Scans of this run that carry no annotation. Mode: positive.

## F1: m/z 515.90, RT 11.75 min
# Dominant (50-100%)
513.41 243.95 158.96 514.35 95.21
# Major (15-50%)
379.91 514.24 467.34 316.20 339.10 123.10 334.87 107.97 123.12 381.30 447.90 460.25 513.36

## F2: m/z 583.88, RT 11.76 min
# Dominant (50-100%)
466.85 306.91 581.26 315.37 341.15 314.18 461.26 499.33 378.90 444.86 448.90 580.40 271.79 581.32 243.94 226.95 379.92 581.98

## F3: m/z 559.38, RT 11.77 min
# Dominant (50-100%)
559.38 240.92 466.87
# Major (15-50%)
158.97 352.90 378.89 226.95 265.97 186.89 308.91 400.45 557.86 224.73 437.03 513.46 184.88 557.38 203.91

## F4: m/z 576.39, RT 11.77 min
# Dominant (50-100%)
573.40 312.89 576.38 336.78 574.27 270.97 421.85 304.99 465.23 317.93 425.20 287.14 439.16 336.95 511.32 444.90 466.87 573.33

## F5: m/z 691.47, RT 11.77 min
# Dominant (50-100%)
691.54 420.88 660.49 689.54 174.93 409.95 133.30 137.10 331.90 117.05 327.18 554.90 601.76 421.36 179.12 272.92 374.91 691.16

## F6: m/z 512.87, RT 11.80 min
# Dominant (50-100%)
511.33 510.85 243.94 107.97 430.91 242.93 226.95 414.14 378.66 401.81 106.94 388.93 473.10
# Major (15-50%)
174.88 263.27 339.16 222.91 308.90

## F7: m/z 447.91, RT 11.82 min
# Dominant (50-100%)
226.95 445.30 349.90 227.95
# Major (15-50%)
135.02 242.92 183.96 243.94 228.90 446.22 379.92 276.00 317.93 243.63 280.92 351.71 416.87 446.27

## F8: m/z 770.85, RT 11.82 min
# Dominant (50-100%)
710.56
# Major (15-50%)
430.92 711.57 199.10 246.20 634.87 226.95 692.74 195.52 227.95 612.77 380.24 498.90 158.97 693.28 164.92 555.35 684.78

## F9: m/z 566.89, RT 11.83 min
# Dominant (50-100%)
430.92 362.93 226.95
# Major (15-50%)
294.94 158.97 564.42 431.94 562.90 340.89
# Minor (4-15%)
184.88 295.10 529.37 447.90 498.90 227.23 97.40 363.86 469.33

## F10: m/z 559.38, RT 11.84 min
# Dominant (50-100%)
559.38 240.92 226.96 444.88 416.20
# Major (15-50%)
216.93 524.49 467.89 379.96 398.92 548.63 557.46 269.96 286.96 515.89 556.40 557.41 228.96

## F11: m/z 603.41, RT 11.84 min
# Dominant (50-100%)
603.41
# Major (15-50%)
601.47 401.93 469.93 162.05 344.81 393.25 556.83 322.87 489.85 559.31 338.21 488.82 147.02 276.15 421.94 362.92 473.30

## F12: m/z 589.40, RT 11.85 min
# Dominant (50-100%)
589.39
# Major (15-50%)
226.95 518.35 158.96 589.44 100.72 371.16 310.33 552.86 323.87 586.39 557.86 508.14 522.28 587.46 185.92 509.46 527.33

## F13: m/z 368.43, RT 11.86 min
# Dominant (50-100%)
368.43
# Major (15-50%)
238.99 268.27 368.30 329.09
# Minor (4-15%)
298.88 311.13 298.98 279.13 366.21 135.12 193.37 365.28 366.32 368.33 146.12 208.26 368.36

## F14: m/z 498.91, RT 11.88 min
# Dominant (50-100%)
226.95
# Major (15-50%)
227.95 496.33 158.97 362.93 222.05 240.93
# Minor (4-15%)
147.12 493.51 466.89 300.89 497.33 322.86 227.28 323.88 363.93 430.91 201.11

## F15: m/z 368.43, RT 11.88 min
# Dominant (50-100%)
368.42
# Major (15-50%)
129.99 193.08
# Minor (4-15%)
264.16 366.29 352.73 368.26 251.23 333.24 353.32 321.15 366.15 145.02 300.39 368.15 282.04 343.58 308.24

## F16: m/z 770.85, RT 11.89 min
# Dominant (50-100%)
226.95 158.97
# Major (15-50%)
362.94 694.27 710.57 413.91 499.91 129.99 415.27 498.91 636.79 330.87 428.31 667.89 716.52 433.95 605.91 693.65

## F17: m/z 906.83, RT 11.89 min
# Dominant (50-100%)
226.95 906.59 770.84 906.85 570.78 557.81 853.37
# Major (15-50%)
771.61 334.93 362.92 220.15 688.20 837.65 680.77 734.49 798.52 843.65 853.87

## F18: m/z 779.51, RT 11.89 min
# Dominant (50-100%)
779.51
# Major (15-50%)
458.83 777.57 226.95 713.50 779.15 469.95 570.87 482.23 632.83 436.87 497.39 554.37 625.39 401.94 513.26 679.23 437.88

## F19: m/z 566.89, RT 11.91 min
# Dominant (50-100%)
226.95 362.92
# Major (15-50%)
158.96 294.94 458.84 430.91 386.53 116.91 366.86 518.78 565.28 365.19 561.47 221.11 265.96 300.86 229.05 444.89

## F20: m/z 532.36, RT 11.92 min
# Dominant (50-100%)
226.95 530.41 532.36 362.93 529.37 503.81
# Major (15-50%)
268.96 318.82 529.43 170.35 219.06 299.98 521.78 529.32 405.42 332.14 532.13 366.12

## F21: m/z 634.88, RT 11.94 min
# Dominant (50-100%)
362.93 158.97 430.91 226.95
# Major (15-50%)
498.91 633.11 566.91 635.16 266.97 384.81 142.69 469.21 265.96 526.84 577.50 240.93 509.76 312.88

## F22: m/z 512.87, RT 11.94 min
# Dominant (50-100%)
510.35 226.95 378.90 244.92 379.92 107.97 158.97 511.25 443.95 311.13 300.89 243.94 447.90 242.01 311.92 420.82 463.36 279.13

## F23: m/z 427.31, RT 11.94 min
# Dominant (50-100%)
226.95
# Major (15-50%)
427.31 120.11
# Minor (4-15%)
357.15 177.04 424.71 247.32 294.94 385.17 427.18 244.85 168.55 425.28 158.96 418.67 342.83 356.62 288.92

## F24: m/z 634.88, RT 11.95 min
# Dominant (50-100%)
362.93 226.95 430.92
# Major (15-50%)
498.89 271.02 633.11 363.59 609.77 158.96 327.27 341.88 497.20 598.40 395.13 329.15 328.92 427.84 432.49

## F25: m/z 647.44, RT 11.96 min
# Dominant (50-100%)
647.44
# Major (15-50%)
645.50 304.11 379.94 309.90 420.85 570.31 266.97 279.01 158.95 647.49 420.88 580.84 330.89 182.90 240.93 302.89 386.76

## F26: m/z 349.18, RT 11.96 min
# Dominant (50-100%)
349.19
# Major (15-50%)
300.90 322.09 213.07 265.96 232.88 322.13 242.11
# Minor (4-15%)
184.61 347.21 214.01
# Trace (0-4%)
312.56

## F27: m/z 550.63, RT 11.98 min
# Dominant (50-100%)
550.63
# Major (15-50%)
547.29 548.55 434.87 208.95 516.91 226.95 242.94 304.98 509.92 548.80 241.07 461.30 203.07 510.28 300.36 504.80 535.37

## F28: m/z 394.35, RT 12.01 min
# Dominant (50-100%)
394.34
# Major (15-50%)
357.14 394.21 158.97 319.14 329.24 134.10 243.94 394.41 392.30 394.38 226.94 392.16
# Minor (4-15%)
252.16 310.00 226.13 251.88 171.74

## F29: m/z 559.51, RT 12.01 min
# Dominant (50-100%)
559.52 559.38
# Major (15-50%)
322.89 154.07 352.90 453.32 466.87 376.89 556.88 347.18 559.29 227.03 362.93 379.89 557.42 312.88 363.29 444.88

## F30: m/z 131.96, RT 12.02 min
# Dominant (50-100%)
130.16
# Major (15-50%)
103.96 121.96

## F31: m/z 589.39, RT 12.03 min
# Dominant (50-100%)
589.41 589.38 309.33 519.28 244.91
# Major (15-50%)
520.86 587.41 175.95 482.81 366.90 158.96 317.92 327.23 400.52 439.98 284.90 402.86 506.78

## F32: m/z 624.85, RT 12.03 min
# Dominant (50-100%)
624.63 226.95
# Major (15-50%)
624.54 259.92 265.97 273.18 621.42 340.35 388.90 622.41 162.17 362.94 411.33 493.11 579.82 158.96 420.93 430.92

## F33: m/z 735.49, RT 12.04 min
# Dominant (50-100%)
226.95 735.49
# Major (15-50%)
732.48 196.31 293.21 262.91 396.25 584.37 136.00 698.49 507.70 531.89 362.92 537.76 573.81 597.80 158.97 618.90

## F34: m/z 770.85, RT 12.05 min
# Dominant (50-100%)
158.97 226.95 770.64
# Major (15-50%)
430.92 711.58 173.08 117.58 473.99 656.28 659.77 129.99 476.33 569.50 494.80 499.23 502.80 343.22 588.78

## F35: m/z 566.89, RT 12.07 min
# Dominant (50-100%)
226.95
# Major (15-50%)
430.91 362.93 158.96 565.33 563.40 490.81 120.16 430.85
# Minor (4-15%)
172.69 256.98 349.18 500.79 224.94 459.37 564.38 566.60 391.86

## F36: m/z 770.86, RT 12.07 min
# Dominant (50-100%)
226.95 710.57 566.90
# Major (15-50%)
712.59 499.91 755.97 306.55 630.79 711.57 329.25 158.96 679.91 252.89 498.90 705.28 701.26 434.89 770.55

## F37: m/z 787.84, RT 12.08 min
# Dominant (50-100%)
785.57 430.92 515.90 676.81 215.94 447.92 420.21 352.86
# Major (15-50%)
362.94 158.97 717.61 291.89 467.18 718.79 488.82 783.62 243.95 488.89

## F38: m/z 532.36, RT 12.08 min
# Dominant (50-100%)
226.95 530.37 128.96 512.82 187.04
# Major (15-50%)
497.23 271.12 489.79 191.10 223.57 275.08 334.14 529.27 366.13 302.88 329.23 427.33 451.79

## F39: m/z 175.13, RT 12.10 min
# Dominant (50-100%)
175.12 118.36 173.09 159.09 173.12
# Major (15-50%)
146.10 160.12 146.08 96.29 158.10 160.10 135.12 175.07 150.97 145.09

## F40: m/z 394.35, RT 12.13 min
# Dominant (50-100%)
394.35 329.25 129.99
# Major (15-50%)
134.10 156.95 210.11 394.30 329.24 322.25 283.23 394.19 241.04 226.95 363.19 349.91 326.28 227.27
# Minor (4-15%)
266.69

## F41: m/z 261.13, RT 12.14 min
# Dominant (50-100%)
261.13
# Major (15-50%)
222.44 98.57 213.01 259.12 229.93
# Minor (4-15%)
123.12 246.12 259.16 143.99 134.39 171.50 214.02 211.90 248.10

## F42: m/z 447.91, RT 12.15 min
# Dominant (50-100%)
243.94 226.95 263.07 175.96 107.97 293.12
# Major (15-50%)
250.15 445.28 311.12 222.90 381.31 407.34 445.31 159.29 242.93 228.95 448.26 386.23

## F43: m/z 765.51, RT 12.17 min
# Dominant (50-100%)
765.51 710.57 218.92 498.91
# Major (15-50%)
711.57 252.89 352.59 483.79 710.96 430.67 256.94 104.66 385.18 156.12 467.32 622.39 718.79 158.96

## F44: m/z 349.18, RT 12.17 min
# Dominant (50-100%)
349.19
# Major (15-50%)
347.18 347.26 349.30 318.57 175.96 216.91 283.97 347.15 308.20 349.26 117.07 197.98 195.02 217.45
# Minor (4-15%)
226.95 343.64

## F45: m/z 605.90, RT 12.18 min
# Dominant (50-100%)
603.41 401.94 469.93 270.96 265.97 362.92 266.98 414.93 231.20
# Major (15-50%)
576.38 105.59 113.87 265.16 570.35 226.95 294.94 401.96 406.96

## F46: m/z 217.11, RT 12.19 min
# Dominant (50-100%)
217.10
# Major (15-50%)
197.58 186.11 217.06
# Trace (0-4%)
169.88

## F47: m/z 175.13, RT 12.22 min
# Dominant (50-100%)
175.12
# Major (15-50%)
146.10 160.11 165.80 133.09 145.07 175.08 147.09 158.09 135.10 160.97 173.10 157.09 159.10
# Minor (4-15%)
158.70

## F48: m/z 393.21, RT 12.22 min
# Dominant (50-100%)
393.21
# Major (15-50%)
100.04 129.99 158.96 276.03 307.95 189.98 265.96 322.25 391.13 373.09 237.98 150.03 226.95 337.09 325.14 230.15
# Minor (4-15%)
240.91

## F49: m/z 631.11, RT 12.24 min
# Dominant (50-100%)
226.95 362.93 631.11
# Major (15-50%)
158.96 430.92 629.42 628.91 598.40 498.74 588.99 629.47 428.12 563.46 629.53 562.84 344.84 101.80 361.26

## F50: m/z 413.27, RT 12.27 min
# Dominant (50-100%)
413.33 413.27 101.49 109.34
# Major (15-50%)
302.87 353.20 217.04 371.17 390.18 413.16 410.76 343.22 215.07 312.90 366.86 369.87 322.87 370.39

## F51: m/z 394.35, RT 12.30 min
# Dominant (50-100%)
394.34 134.10 324.26 253.14 392.29 329.26 347.49 229.07 265.96 175.95 394.21
# Major (15-50%)
198.95 322.26 325.21 306.99 380.41 394.30 158.97

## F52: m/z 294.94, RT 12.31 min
# Dominant (50-100%)
158.97 226.95
# Major (15-50%)
203.56 295.21 295.15 293.16 183.09 293.20
# Minor (4-15%)
158.09 161.15 228.30
# Trace (0-4%)
206.31 216.95

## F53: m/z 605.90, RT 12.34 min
# Dominant (50-100%)
603.41 226.95 265.97 469.92 472.92 141.17 529.42
# Major (15-50%)
401.93 397.53 158.96 553.42 603.92 557.81 306.00 430.91 605.53 318.89 321.87

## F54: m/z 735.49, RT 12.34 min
# Dominant (50-100%)
735.49 226.95
# Major (15-50%)
733.56 676.26 641.82 700.48 158.97 467.81 679.31 430.91 464.90 684.27 520.82 735.31 135.00 437.21 478.28 558.86

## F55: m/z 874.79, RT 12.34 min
# Dominant (50-100%)
226.95 217.11 320.54
# Major (15-50%)
649.72 802.46 805.71 475.29 739.15 764.75 807.30 452.80 761.17 158.96 449.85 458.34 670.76 823.64 214.25

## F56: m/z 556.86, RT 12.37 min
# Dominant (50-100%)
158.97 352.90 557.09 243.95 129.99 535.89 216.91 216.93 444.89 272.12 405.44 222.92
# Major (15-50%)
420.88 454.52 430.93 223.10 105.19 119.04

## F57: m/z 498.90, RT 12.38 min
# Dominant (50-100%)
226.95
# Major (15-50%)
496.34 496.83 158.97 306.91 198.01
# Minor (4-15%)
497.31 311.15 361.09 224.11 294.94 340.30 119.20 162.01 228.14 429.32 458.13 227.99

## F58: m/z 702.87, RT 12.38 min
# Dominant (50-100%)
226.95 362.92 430.91
# Major (15-50%)
406.35 602.78 149.09 431.92 498.90 612.41 536.37 368.90 498.68 128.18 450.33 291.27 566.89 115.09 167.06

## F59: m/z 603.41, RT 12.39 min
# Dominant (50-100%)
603.41
# Major (15-50%)
129.98 226.95 120.19 265.96 401.93 204.09 440.83 510.89 206.62 229.53 600.91 384.84 461.97 465.22 469.94 206.58 362.93

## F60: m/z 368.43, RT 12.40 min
# Dominant (50-100%)
368.42
# Major (15-50%)
255.77 330.23
# Minor (4-15%)
301.20 267.00 240.02 255.97 366.40 299.19 339.36 265.14 321.02 308.91 366.75 368.13 129.51 331.11 368.14

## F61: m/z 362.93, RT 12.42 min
# Dominant (50-100%)
226.95 158.96
# Major (15-50%)
363.24 149.02 284.06 361.24 169.05 313.78
# Minor (4-15%)
361.21 102.72 294.95 264.13 363.17 157.17 232.07 361.16 228.96 158.93

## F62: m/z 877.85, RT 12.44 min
# Dominant (50-100%)
226.95 265.97 399.50 710.56 129.99 610.94
# Major (15-50%)
158.96 354.84 566.79 574.73 331.92 215.13 355.84 566.88 614.27 623.80 181.09 191.99

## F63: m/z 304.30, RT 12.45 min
# Dominant (50-100%)
304.30
# Minor (4-15%)
212.23 304.09 172.29 170.96 148.91 184.93 237.74 193.01 264.31 104.65 219.72 124.62 213.50 276.16 207.10 213.24 180.07

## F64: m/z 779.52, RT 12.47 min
# Dominant (50-100%)
777.57 779.52 303.82 703.31
# Major (15-50%)
216.93 637.00 727.29 732.40 265.97 483.79 569.75 699.27 564.79 737.29 331.73 299.16 548.80 732.81

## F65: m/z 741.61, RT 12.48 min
# Dominant (50-100%)
741.62 107.97 129.99 741.69
# Major (15-50%)
137.07 186.38 675.31 335.78 221.98 265.96 413.27 469.92 401.93 166.84 270.97 470.92 609.09 669.28

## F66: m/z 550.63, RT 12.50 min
# Dominant (50-100%)
550.63
# Minor (4-15%)
381.17 173.61 226.95 548.33 480.86 482.17 442.30 340.19 483.25 525.29 391.15 519.34 304.98 411.76 452.96 455.87 547.47

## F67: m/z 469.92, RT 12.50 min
# Dominant (50-100%)
265.97 467.79 226.95 401.94 117.05 440.57 99.16
# Major (15-50%)
281.48 467.32 402.02 333.96 468.33 158.97 335.96 266.97 269.07 420.80 468.26

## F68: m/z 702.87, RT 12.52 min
# Dominant (50-100%)
226.95 362.93 158.97
# Major (15-50%)
405.35 227.96 430.92 431.94 116.09 283.27 159.09 429.00 406.34 481.98 658.92 566.88 115.09 316.89 398.36

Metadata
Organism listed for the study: Montastraea annularis
Mass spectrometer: maXis
This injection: method: maXis
Project: M annularis microbial community isolates
